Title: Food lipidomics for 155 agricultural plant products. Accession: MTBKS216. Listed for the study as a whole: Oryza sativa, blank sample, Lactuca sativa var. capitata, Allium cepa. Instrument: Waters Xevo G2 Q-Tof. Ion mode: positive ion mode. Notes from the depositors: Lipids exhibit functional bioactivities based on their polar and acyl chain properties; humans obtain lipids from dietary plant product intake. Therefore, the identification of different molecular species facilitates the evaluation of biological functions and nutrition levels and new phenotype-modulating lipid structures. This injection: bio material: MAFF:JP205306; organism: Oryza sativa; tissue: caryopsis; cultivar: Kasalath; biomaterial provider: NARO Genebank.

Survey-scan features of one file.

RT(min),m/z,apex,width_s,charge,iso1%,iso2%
1.16,199.1292,6.4e2,4,-,-,-
1.16,246.1708,1.2e3,3,-,-,-
1.16,197.1198,1.0e3,4,-,-,-
1.16,115.0764,8.2e2,7,-,-,-
1.16,101.0616,6.2e2,3,-,-,-
1.17,171.1015,1.4e3,12,-,-,-
1.17,193.1237,9.8e2,3,-,-,-
1.17,243.1602,7.7e2,2,-,-,-
1.17,280.1615,6.9e2,6,-,-,-
1.17,246.1366,6.2e2,7,-,-,-
1.17,130.1623,6.1e2,2,-,-,-
1.17,269.2486,1.4e3,6,-,-,-
1.17,274.1653,1.2e3,5,-,-,-
1.17,213.1503,7.0e2,3,-,-,-
1.18,213.1135,1.4e3,3,-,-,-
1.18,255.1623,1.1e3,8,-,-,-
1.18,245.1396,7.9e2,2,-,-,-
1.18,243.1205,8.2e2,2,-,-,-
1.18,139.0538,7.9e2,3,-,-,-
1.19,155.1081,1.7e3,16,-,-,-
1.19,157.0834,1.4e3,2,-,-,-
1.19,171.1410,7.8e2,2,-,-,-
1.19,239.1634,5.9e2,7,-,-,-
1.19,201.1150,8.2e2,2,-,-,-
1.19,225.1144,1.2e3,3,-,-,-
1.19,295.1938,7.1e2,7,-,-,-
1.19,353.2661,6.0e2,2,-,-,-
1.20,209.1193,1.2e3,10,-,-,-
1.20,139.0784,8.6e2,3,-,-,-
1.20,153.0916,8.0e2,4,-,-,-
1.20,271.1928,5.9e2,6,-,-,-
1.21,251.1868,1.4e3,4,-,-,-
1.21,239.1334,9.0e2,6,-,-,-
1.21,199.0965,8.2e2,4,-,-,-
1.21,285.1702,6.5e2,4,-,-,-
1.21,123.0850,9.4e2,2,-,-,-
1.22,260.1505,1.5e3,4,-,-,-
1.22,225.1890,7.0e2,3,-,-,-
1.23,143.1073,9.8e2,2,-,-,-
1.23,253.1820,9.0e2,5,-,-,-
